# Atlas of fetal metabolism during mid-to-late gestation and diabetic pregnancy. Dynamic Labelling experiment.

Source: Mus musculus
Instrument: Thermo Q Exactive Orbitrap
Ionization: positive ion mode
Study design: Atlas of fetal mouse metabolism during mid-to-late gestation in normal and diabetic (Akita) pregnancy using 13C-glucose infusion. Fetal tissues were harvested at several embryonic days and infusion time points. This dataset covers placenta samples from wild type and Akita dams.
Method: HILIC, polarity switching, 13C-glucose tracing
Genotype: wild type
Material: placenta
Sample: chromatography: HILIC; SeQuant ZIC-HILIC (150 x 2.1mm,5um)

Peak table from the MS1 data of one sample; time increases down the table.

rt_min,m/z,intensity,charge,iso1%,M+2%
8.47,253.0079,2.6e4,-,-,-
8.47,176.9615,2.6e4,-,-,-
8.47,235.9962,2.0e4,-,-,-
8.47,128.9534,2.0e4,-,-,-
8.47,283.1645,1.9e4,-,-,-
8.47,322.0363,1.8e4,-,-,-
8.47,148.0796,1.6e4,-,-,-
8.47,175.0060,1.4e4,-,-,-
8.47,143.0394,1.3e4,-,-,-
8.47,445.1635,1.2e4,-,-,-
8.47,401.2461,8.6e3,-,-,-
8.47,80.0500,7.9e3,-,-,-
8.47,124.0757,7.6e3,-,-,-
8.53,176.0663,6.6e4,-,-,-
8.53,180.0868,3.3e4,-,-,-
8.53,338.3407,3.2e4,1,29,-
8.53,306.0477,2.5e4,-,-,-
8.53,282.0343,2.4e4,-,-,-
8.53,259.0919,1.7e4,-,-,-
8.53,249.0628,1.3e4,-,-,-
8.53,247.0924,1.1e4,-,-,-
8.53,139.1116,1.0e4,-,-,-
8.53,139.1228,9.5e3,-,-,-
8.53,112.1070,9.1e3,-,-,-
8.58,347.0241,1.0e5,-,-,-
8.58,213.0153,5.7e4,-,-,-
8.58,770.2781,5.3e4,-,-,-
8.58,305.1446,5.0e4,-,-,-
8.58,284.0524,3.9e4,-,-,-
8.58,142.0861,3.9e4,-,-,-
8.58,275.1705,3.5e4,-,-,-
8.58,145.1334,2.6e4,-,-,-
8.58,561.1955,2.3e4,-,-,-
8.58,141.0908,1.0e4,-,-,-
8.58,227.2228,1.0e4,-,-,-
8.58,218.1100,9.8e3,-,-,-
8.58,125.0709,9.0e3,-,-,-
8.58,196.0805,9.0e3,-,-,-
8.58,187.0184,8.3e3,-,-,-
8.58,150.1123,7.2e3,-,-,-
8.64,748.2959,1.0e5,1,32,-
8.64,216.0139,9.5e4,-,-,-
8.64,450.1265,4.8e4,-,-,-
8.64,296.0634,4.8e4,-,-,-
8.64,260.0524,3.2e4,-,-,-
8.64,506.0126,3.1e4,-,-,-
8.64,471.9995,2.6e4,-,-,-
8.64,145.0606,1.9e4,-,-,-
8.64,140.0704,1.2e4,-,-,-
8.64,169.0857,9.0e3,-,-,-
8.64,101.0599,7.6e3,-,-,-
8.64,151.0864,7.3e3,-,-,-
8.69,293.0971,1.1e5,1,11,-
8.69,168.0653,9.5e4,-,-,-
8.69,639.1222,9.2e4,1,23,-
8.69,290.0195,8.5e4,-,-,-
8.69,639.0709,7.6e4,-,-,-
8.69,633.2332,7.1e4,-,-,-
8.69,405.0082,6.8e4,-,-,-
8.69,652.0511,4.4e4,-,-,-
8.69,242.0784,4.3e4,-,-,-
8.69,126.0549,4.0e4,-,-,-
8.69,234.0245,3.5e4,-,-,-
8.69,187.0792,3.2e4,-,-,-
8.69,136.0481,3.1e4,-,-,-
8.69,112.1081,2.3e4,-,-,-
8.69,442.1841,2.0e4,-,-,-
8.69,426.9899,1.9e4,-,-,-
8.69,96.0447,1.9e4,-,-,-
8.69,257.0418,1.7e4,-,-,-
8.69,279.1180,1.5e4,-,-,-
8.69,291.1114,1.4e4,-,-,-
8.69,166.0860,1.0e4,-,-,-
8.69,153.1020,8.1e3,-,-,-
8.69,111.0443,6.8e3,-,-,-
8.69,170.0810,6.4e3,-,-,-
8.69,314.1783,6.3e3,-,-,-
8.69,153.0657,5.9e3,-,-,-
8.74,323.1803,7.3e4,-,-,-
8.74,239.0310,6.1e4,-,-,-
8.74,279.6854,3.6e4,-,-,-
8.74,274.0914,3.2e4,-,-,-
8.74,123.0441,3.2e4,-,-,-
8.74,422.0345,2.2e4,-,-,-
8.74,212.0611,1.4e4,-,-,-
8.74,143.1177,1.2e4,-,-,-
8.74,206.0662,1.0e4,-,-,-
8.74,212.1641,7.2e3,-,-,-
8.74,117.0699,6.8e3,-,-,-
8.74,122.0600,6.6e3,-,-,-
8.79,315.0789,9.3e4,-,-,-
8.79,187.0709,6.0e4,-,-,-
8.79,234.1440,5.3e4,-,-,-
8.79,569.0541,5.0e4,-,-,-
8.79,637.1344,4.2e4,-,-,-
8.79,106.0501,3.5e4,-,-,-
8.79,273.1436,2.9e4,-,-,-
8.79,173.1172,2.5e4,-,-,-
8.79,292.1132,2.5e4,-,-,-
8.79,438.2070,2.1e4,-,-,-
